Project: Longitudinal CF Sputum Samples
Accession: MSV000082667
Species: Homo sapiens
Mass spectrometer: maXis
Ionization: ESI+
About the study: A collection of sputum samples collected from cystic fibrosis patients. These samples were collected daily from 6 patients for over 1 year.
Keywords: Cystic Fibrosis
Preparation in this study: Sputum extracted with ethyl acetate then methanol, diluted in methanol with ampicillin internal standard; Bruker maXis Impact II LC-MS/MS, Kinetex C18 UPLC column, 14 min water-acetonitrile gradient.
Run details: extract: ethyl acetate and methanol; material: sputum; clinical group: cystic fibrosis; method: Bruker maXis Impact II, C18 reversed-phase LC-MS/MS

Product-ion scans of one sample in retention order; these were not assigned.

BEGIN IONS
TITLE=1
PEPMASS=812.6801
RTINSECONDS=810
104.053 3
184.073 100
184.164 2
185.075 9
186.082 5
201.119 3
217.095 2
229.125 3
229.150 3
242.153 2
274.095 3
400.146 2
472.781 2
515.253 3
542.594 3
573.029 2
629.554 3
672.228 2
686.700 3
688.400 2
692.368 3
711.160 2
713.777 2
735.035 2
747.206 2
764.214 2
768.729 2
769.794 3
778.599 2
781.388 2
798.776 2
800.802 3
809.827 4
810.593 12
810.795 2
812.681 3
END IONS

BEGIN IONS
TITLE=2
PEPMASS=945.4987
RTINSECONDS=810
185.074 6
204.086 11
231.171 6
257.123 8
274.092 13
283.128 6
292.104 6
366.136 47
368.148 6
484.710 6
520.514 8
521.508 10
569.231 8
604.594 11
657.237 23
663.377 6
703.565 5
733.161 5
766.426 5
767.645 8
790.896 6
798.078 5
832.671 6
839.759 7
840.315 6
854.963 6
863.627 7
868.152 6
929.908 6
930.310 5
932.326 5
933.656 8
939.972 6
941.757 5
941.909 5
943.990 100
END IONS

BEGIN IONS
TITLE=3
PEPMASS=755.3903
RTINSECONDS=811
86.095 8
104.054 5
118.086 6
138.054 5
184.073 100
185.073 5
187.149 6
204.087 7
215.135 7
242.155 8
264.266 5
267.121 6
361.272 32
362.277 26
363.286 10
366.134 8
392.294 16
393.294 5
414.258 4
418.308 4
466.349 5
520.509 7
547.064 4
567.316 4
610.351 6
611.528 5
612.545 6
613.554 5
646.344 4
677.526 4
718.854 6
721.132 5
746.887 5
750.677 5
752.561 6
753.548 5
END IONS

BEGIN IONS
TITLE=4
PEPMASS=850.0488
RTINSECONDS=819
120.081 10
140.064 8
166.087 14
184.083 6
185.165 38
219.131 10
227.101 7
232.130 5
296.040 8
452.226 9
592.815 8
662.719 6
694.349 5
695.314 7
699.885 6
719.218 7
720.942 6
731.636 6
737.192 8
739.429 6
741.393 6
742.197 7
751.728 6
754.177 6
768.093 9
768.580 6
773.353 8
792.918 6
807.998 100
808.201 6
809.012 29
809.997 7
836.176 7
836.487 6
847.331 9
850.047 42
END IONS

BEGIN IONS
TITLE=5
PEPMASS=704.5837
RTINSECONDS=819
84.083 11
110.073 6
127.089 6
128.104 8
139.086 7
143.116 7
158.079 8
170.095 6
184.073 100
199.041 8
202.131 6
203.102 7
215.012 6
243.134 9
264.245 7
271.091 8
309.139 6
378.139 6
385.372 7
388.948 7
433.830 7
472.443 8
495.982 6
506.428 9
506.876 6
516.178 7
530.885 7
552.977 8
559.985 9
586.422 7
590.447 9
601.265 6
628.152 7
635.979 10
671.742 8
702.193 8
END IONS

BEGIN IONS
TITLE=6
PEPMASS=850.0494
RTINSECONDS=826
110.072 7
159.091 5
181.113 5
311.943 5
330.161 4
445.239 5
490.328 5
534.195 5
538.893 4
548.276 5
570.911 5
581.870 6
587.934 8
602.659 6
616.798 5
625.821 10
656.404 6
681.385 5
692.745 4
692.852 8
705.774 5
738.840 4
807.999 100
808.335 4
809.020 24
809.634 6
850.051 10
END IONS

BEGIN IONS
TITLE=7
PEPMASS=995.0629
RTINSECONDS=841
157.053 12
159.056 5
209.079 5
250.904 5
277.145 7
515.907 6
663.808 7
766.618 5
811.222 5
882.825 5
886.884 5
922.001 100
923.010 28
923.575 5
END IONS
